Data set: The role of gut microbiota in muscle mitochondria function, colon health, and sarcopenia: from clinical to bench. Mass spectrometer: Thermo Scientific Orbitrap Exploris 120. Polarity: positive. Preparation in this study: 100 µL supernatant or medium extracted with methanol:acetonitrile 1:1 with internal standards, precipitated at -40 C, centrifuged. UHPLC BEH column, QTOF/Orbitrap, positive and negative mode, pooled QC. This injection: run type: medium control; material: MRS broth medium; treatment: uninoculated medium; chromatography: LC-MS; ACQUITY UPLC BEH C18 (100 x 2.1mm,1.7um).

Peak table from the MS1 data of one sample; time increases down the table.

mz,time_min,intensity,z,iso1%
561.8,4.71,2.9e6,1,19
517.3,4.71,1.9e6,1,29
961.4,4.71,1.7e6,1,43
562.3,4.71,1.7e6,-,-
961.9,4.71,1.5e6,1,21
853.4,4.71,1.0e6,-,-
259.2,4.71,1.0e6,-,-
568.9,4.71,9.9e5,-,-
748.9,4.71,9.1e5,-,-
569.3,4.71,8.6e5,-,-
1032.5,4.71,7.0e5,1,44
1032.0,4.71,6.7e5,1,78
730.3,4.72,4.9e6,-,-
730.7,4.72,2.6e6,-,-
731.0,4.72,1.3e6,-,-
464.7,4.72,8.5e5,-,-
549.2,4.72,8.1e5,-,-
473.7,4.72,6.9e5,-,-
679.8,4.72,5.7e5,1,37
784.4,4.73,2.2e6,-,-
784.0,4.73,1.7e6,-,-
784.7,4.73,1.4e6,1,35
514.7,4.73,5.5e5,-,-
670.8,4.74,3.8e6,1,32
133.1,4.74,2.2e6,-,-
671.3,4.74,2.2e6,-,-
340.2,4.74,1.4e6,-,-
504.2,4.74,1.2e6,-,-
291.2,4.74,9.1e5,-,-
868.9,4.74,7.8e5,1,52
596.3,4.74,7.3e5,1,36
869.4,4.74,6.7e5,-,-
679.4,4.74,5.8e5,-,-
545.8,4.74,5.7e5,-,-
115.1,4.74,5.4e5,-,-
340.7,4.74,5.4e5,-,-
795.8,4.74,5.2e5,-,-
747.9,4.75,4.1e6,1,33
748.4,4.75,3.0e6,1,19
546.3,4.75,7.9e5,-,-
369.7,4.75,7.9e5,-,-
786.4,4.75,7.0e5,1,45
585.3,4.75,5.3e5,1,39
638.3,4.77,1.9e6,-,-
652.6,4.77,1.3e6,-,-
427.7,4.77,1.3e6,-,-
709.4,4.77,1.0e6,-,-
638.8,4.77,9.9e5,-,-
674.8,4.77,9.9e5,-,-
709.9,4.77,9.8e5,-,-
760.0,4.77,7.7e5,-,-
738.4,4.77,7.6e5,1,41
675.3,4.77,6.9e5,-,-
759.7,4.77,6.4e5,-,-
515.3,4.77,6.3e5,-,-
954.4,4.77,6.1e5,-,-
428.2,4.77,5.5e5,-,-
953.9,4.77,5.2e5,-,-
442.7,4.78,1.6e6,-,-
653.0,4.78,1.0e6,-,-
677.8,4.78,8.0e5,-,-
678.3,4.78,7.8e5,-,-
443.2,4.78,7.6e5,-,-
860.4,4.78,6.0e5,-,-
860.1,4.78,5.6e5,-,-
653.3,4.78,5.6e5,-,-
896.4,4.79,1.5e6,1,56
713.9,4.79,1.4e6,-,-
706.7,4.79,1.2e6,-,-
543.6,4.79,1.1e6,-,-
543.9,4.79,9.1e5,-,-
508.2,4.79,7.8e5,-,-
872.8,4.79,7.4e5,1,61
582.6,4.79,7.0e5,-,-
707.3,4.79,7.0e5,-,-
544.2,4.79,6.6e5,-,-
790.4,4.79,6.4e5,-,-
873.4,4.79,5.8e5,-,-
649.3,4.79,5.5e5,-,-
157.1,4.80,1.5e6,-,-
896.9,4.80,1.3e6,1,26
163.1,4.80,1.3e6,-,-
707.0,4.80,1.3e6,-,-
714.4,4.80,1.2e6,-,-
806.4,4.80,1.1e6,-,-
805.7,4.80,1.0e6,-,-
865.4,4.80,9.7e5,-,-
605.1,4.80,8.0e5,-,-
594.4,4.80,5.4e5,-,-
604.6,4.80,5.1e5,-,-
158.1,4.81,4.2e6,-,-
811.4,4.81,3.0e6,1,19
116.1,4.81,2.9e6,-,-
806.1,4.81,1.5e6,-,-
224.1,4.81,1.5e6,-,-
523.3,4.81,1.4e6,1,20
197.1,4.81,1.2e6,-,-
604.8,4.81,1.0e6,-,-
254.1,4.81,9.8e5,-,-
535.3,4.81,9.7e5,-,-
904.4,4.81,9.7e5,1,73
904.9,4.81,9.5e5,-,-
697.5,4.81,6.2e5,-,-
409.1,4.81,5.4e5,-,-
349.2,4.82,5.4e6,1,14
811.1,4.82,2.1e6,1,38
811.7,4.82,1.7e6,-,-
608.6,4.82,1.5e6,1,43
609.1,4.82,1.1e6,-,-
792.4,4.82,5.3e5,-,-
608.8,4.83,1.3e6,-,-
816.7,4.83,1.1e6,-,-
816.4,4.83,1.1e6,1,39
245.1,4.83,1.0e6,-,-
550.6,4.83,9.9e5,-,-
817.1,4.83,8.5e5,-,-
998.0,4.83,8.4e5,-,-
550.3,4.83,7.4e5,-,-
621.3,4.83,5.5e5,-,-
612.6,4.83,5.1e5,-,-
612.8,4.84,1.3e6,-,-
613.1,4.84,5.8e5,-,-
328.2,4.85,8.5e5,-,-
612.3,4.85,8.5e5,1,42
448.2,4.85,7.9e5,-,-
239.1,4.85,7.4e5,-,-
252.1,4.87,2.5e6,1,17
453.2,4.87,6.0e5,-,-
870.7,4.87,5.4e5,-,-
462.6,4.88,6.2e5,-,-
84.1,4.89,4.3e6,1,7
129.1,4.89,1.6e6,-,-
314.2,4.89,1.3e6,-,-
169.1,4.89,6.0e5,-,-
335.1,4.89,5.7e5,-,-
344.2,4.90,2.9e6,1,18
491.8,4.90,1.4e6,1,22
467.9,4.90,7.9e5,1,29
363.2,4.90,5.8e5,1,30
409.9,4.90,5.5e5,-,-
374.2,4.91,1.1e6,-,-
409.5,4.91,8.7e5,-,-
399.2,4.92,1.1e6,1,22
497.6,4.92,8.7e5,-,-
497.9,4.92,8.2e5,-,-
165.6,4.93,1.1e6,-,-
830.6,4.93,1.0e6,-,-
830.9,4.93,9.6e5,-,-
492.3,4.93,6.2e5,-,-
289.7,4.93,5.7e5,-,-
838.9,4.94,2.2e6,1,9
834.9,4.94,2.0e6,-,-
834.6,4.94,2.0e6,1,41
835.1,4.94,1.6e6,-,-
838.4,4.94,1.5e6,1,45
834.4,4.94,1.4e6,1,57
875.1,4.94,9.5e5,1,23
875.4,4.94,8.3e5,-,-
302.2,4.94,7.8e5,-,-
830.4,4.94,6.6e5,1,83
377.2,4.94,6.4e5,-,-
874.9,4.94,6.4e5,1,34
194.1,4.94,5.5e5,-,-
875.6,4.94,5.4e5,-,-
838.6,4.96,2.0e6,1,34
839.1,4.96,1.3e6,1,19
879.1,4.96,6.3e5,1,45
879.4,4.96,6.0e5,1,29
879.6,4.96,5.3e5,1,33
379.2,4.97,1.3e6,1,15
332.2,4.97,1.1e6,-,-
251.2,4.99,1.2e6,-,-
161.1,5.00,1.9e6,-,-
511.3,5.00,1.4e6,1,26
360.7,5.00,9.9e5,-,-
256.2,5.01,1.6e6,-,-
349.2,5.02,6.0e5,-,-
414.2,5.02,5.5e5,1,16
341.2,5.02,5.5e5,-,-
199.6,5.02,5.4e5,-,-
556.3,5.02,5.1e5,1,21
207.6,5.03,7.2e5,-,-
246.2,5.04,2.7e6,-,-
517.8,5.04,7.8e5,1,20
356.7,5.06,5.0e6,-,-
102.1,5.06,6.9e5,-,-
369.7,5.07,6.5e5,-,-
179.1,5.08,1.2e6,-,-
577.8,5.09,1.9e6,1,22
578.3,5.09,1.2e6,-,-
277.7,5.09,1.2e6,-,-
437.3,5.09,7.9e5,-,-
393.2,5.10,5.9e5,-,-
413.2,5.10,5.2e5,-,-
398.7,5.11,3.2e6,-,-
72.1,5.12,5.5e5,-,-
337.2,5.13,6.0e6,1,13
324.2,5.13,1.6e6,-,-
465.3,5.13,8.2e5,1,21
324.7,5.13,5.5e5,-,-
